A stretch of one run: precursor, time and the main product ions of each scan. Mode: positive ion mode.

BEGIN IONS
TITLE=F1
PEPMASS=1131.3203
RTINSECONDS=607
951.741 100
1128.309 22
1131.318 20
355.068 5
946.766 5
429.086 4
601.517 4
934.796 2
503.107 2
623.499 2
END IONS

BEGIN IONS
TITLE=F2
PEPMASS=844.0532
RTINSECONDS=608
829.728 100
573.487 28
549.485 24
811.717 9
551.503 7
547.467 5
601.522 4
575.500 3
261.222 3
499.448 3
END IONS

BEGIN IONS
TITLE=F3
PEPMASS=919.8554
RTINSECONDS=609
575.503 100
577.517 59
623.503 44
896.771 41
599.502 26
597.485 15
879.745 12
313.274 12
337.275 6
549.484 6
END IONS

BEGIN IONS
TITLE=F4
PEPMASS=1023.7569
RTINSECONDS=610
977.751 100
972.800 69
195.035 24
627.531 16
651.531 13
948.798 12
1023.749 12
649.510 9
601.517 6
931.770 5
END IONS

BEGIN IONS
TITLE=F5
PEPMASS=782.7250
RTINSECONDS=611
184.073 100
649.516 52
782.715 31
509.456 18
523.471 11
537.487 11
780.092 4
649.637 3
551.501 2
495.440 2
END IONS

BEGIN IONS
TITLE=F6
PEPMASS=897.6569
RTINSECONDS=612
552.506 100
551.502 73
624.505 61
877.724 39
623.502 31
880.745 27
576.506 9
578.521 9
311.237 8
575.502 6
END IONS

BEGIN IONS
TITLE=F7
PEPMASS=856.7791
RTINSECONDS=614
599.499 100
839.709 88
600.501 49
837.732 29
577.518 27
838.739 21
575.502 19
573.488 19
261.221 14
543.474 11
END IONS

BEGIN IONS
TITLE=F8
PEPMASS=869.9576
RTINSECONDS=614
563.501 100
561.487 75
601.517 72
587.502 51
575.502 49
589.516 18
573.487 13
860.770 12
843.740 5
577.515 4
END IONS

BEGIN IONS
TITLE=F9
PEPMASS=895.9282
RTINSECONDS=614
869.750 100
563.503 15
601.514 13
561.486 10
587.500 9
575.503 6
589.516 4
599.504 4
851.739 3
573.486 2
END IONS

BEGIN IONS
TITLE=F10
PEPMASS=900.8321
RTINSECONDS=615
603.522 100
601.509 95
602.518 94
883.761 80
600.503 69
599.499 32
604.535 20
605.538 20
627.523 10
865.752 10
END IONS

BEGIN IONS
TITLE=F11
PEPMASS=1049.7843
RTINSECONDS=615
603.523 100
601.510 86
602.520 85
600.505 57
883.758 26
599.499 23
900.789 21
195.035 18
605.540 17
604.532 15
END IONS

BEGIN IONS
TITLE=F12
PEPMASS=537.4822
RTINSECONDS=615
237.083 100
195.035 74
537.487 60
473.157 17
473.196 3
239.236 2
237.059 2
239.000 2
57.074 2
279.090 2
END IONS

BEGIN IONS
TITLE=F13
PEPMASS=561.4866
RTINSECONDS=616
561.483 100
537.484 27
237.083 23
195.036 16
473.157 4
225.221 3
279.094 2
537.343 2
81.071 1
537.442 1
END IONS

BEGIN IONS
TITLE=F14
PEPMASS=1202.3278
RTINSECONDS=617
1202.328 100
940.809 61
939.805 30
429.086 12
355.070 8
1075.785 8
195.037 6
503.106 6
281.051 4
221.085 3
END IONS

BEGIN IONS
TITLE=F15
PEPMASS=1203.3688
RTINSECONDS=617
940.810 100
429.089 61
355.070 54
939.809 42
503.107 36
299.062 21
281.051 15
430.087 13
221.084 12
504.106 12
END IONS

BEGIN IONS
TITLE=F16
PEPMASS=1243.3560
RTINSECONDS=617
1203.328 100
1202.332 46
940.816 13
1243.360 12
429.086 11
355.070 9
503.105 6
939.815 5
430.091 5
299.063 4
END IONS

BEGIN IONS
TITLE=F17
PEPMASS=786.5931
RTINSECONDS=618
786.599 100
551.498 79
589.519 31
184.073 26
587.500 19
395.070 8
219.054 2
549.766 2
523.468 1
201.046 1
END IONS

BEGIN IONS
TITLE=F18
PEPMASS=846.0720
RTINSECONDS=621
576.503 100
831.741 44
575.502 27
551.502 15
577.521 3
813.734 3
313.272 3
549.495 3
831.574 2
603.533 2
END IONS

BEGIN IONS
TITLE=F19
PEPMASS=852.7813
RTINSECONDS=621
852.782 100
576.504 41
578.511 28
577.508 22
579.513 18
831.740 17
575.498 11
553.507 9
554.511 9
551.499 9
END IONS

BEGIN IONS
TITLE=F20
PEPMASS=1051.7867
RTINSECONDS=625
915.809 100
195.035 43
1051.785 34
601.513 4
603.537 3
599.500 1
END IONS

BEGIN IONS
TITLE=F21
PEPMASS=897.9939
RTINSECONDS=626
589.519 100
591.534 59
601.518 56
603.534 35
575.504 13
888.800 12
615.534 12
617.551 6
871.776 3
600.508 3
END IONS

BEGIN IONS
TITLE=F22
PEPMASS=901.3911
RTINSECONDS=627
601.515 100
603.531 99
599.501 53
883.773 29
604.538 15
602.522 14
605.548 10
627.533 9
600.507 7
884.777 7
END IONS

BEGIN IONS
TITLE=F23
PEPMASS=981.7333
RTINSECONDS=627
976.830 100
941.821 31
631.561 25
629.549 11
959.803 9
677.550 8
603.533 8
649.516 7
679.566 4
675.535 4
END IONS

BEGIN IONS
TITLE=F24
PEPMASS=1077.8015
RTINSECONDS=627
981.783 100
976.824 39
195.035 25
1077.801 22
941.823 8
631.567 5
603.537 4
981.703 3
629.549 3
649.514 2
END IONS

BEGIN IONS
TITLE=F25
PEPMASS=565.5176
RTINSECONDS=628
565.517 100
563.502 63
371.053 42
195.035 12
329.008 6
310.995 2
268.948 2
353.042 1
239.238 1
563.729 1
END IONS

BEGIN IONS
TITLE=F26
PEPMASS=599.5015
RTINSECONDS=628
599.501 100
565.517 37
563.499 15
371.053 14
195.036 4
329.006 3
263.237 1
565.082 1
310.997 1
319.263 1
END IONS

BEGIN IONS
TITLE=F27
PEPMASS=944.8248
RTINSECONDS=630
938.812 100
856.746 13
617.549 11
591.531 8
921.791 8
639.531 6
605.549 6
651.537 4
593.549 4
623.501 4
END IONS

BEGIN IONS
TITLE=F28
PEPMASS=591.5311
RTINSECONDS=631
579.526 100
589.514 34
591.531 34
395.072 4
219.054 2
201.043 1
END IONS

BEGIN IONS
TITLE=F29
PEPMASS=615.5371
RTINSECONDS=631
579.525 100
591.531 50
589.520 30
615.531 23
577.705 2
591.574 2
395.068 2
589.650 1
591.599 1
579.583 1
END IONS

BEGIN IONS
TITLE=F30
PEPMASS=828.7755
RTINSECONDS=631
579.526 100
828.776 79
591.534 60
615.528 53
554.514 40
589.518 32
553.504 26
555.516 24
552.507 13
582.536 6
END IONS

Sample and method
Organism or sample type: Rattus norvegicus
Preparation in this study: Lipid extraction from supraspinatus muscle.
Material: supraspinatus muscle
Time: 60 days after surgery
Setting: left shoulder
Health: rotator cuff tear
Dataset: Metabolomics Workbench ST000666 - GNPS - Rat Rotator Cuff Lipidomics
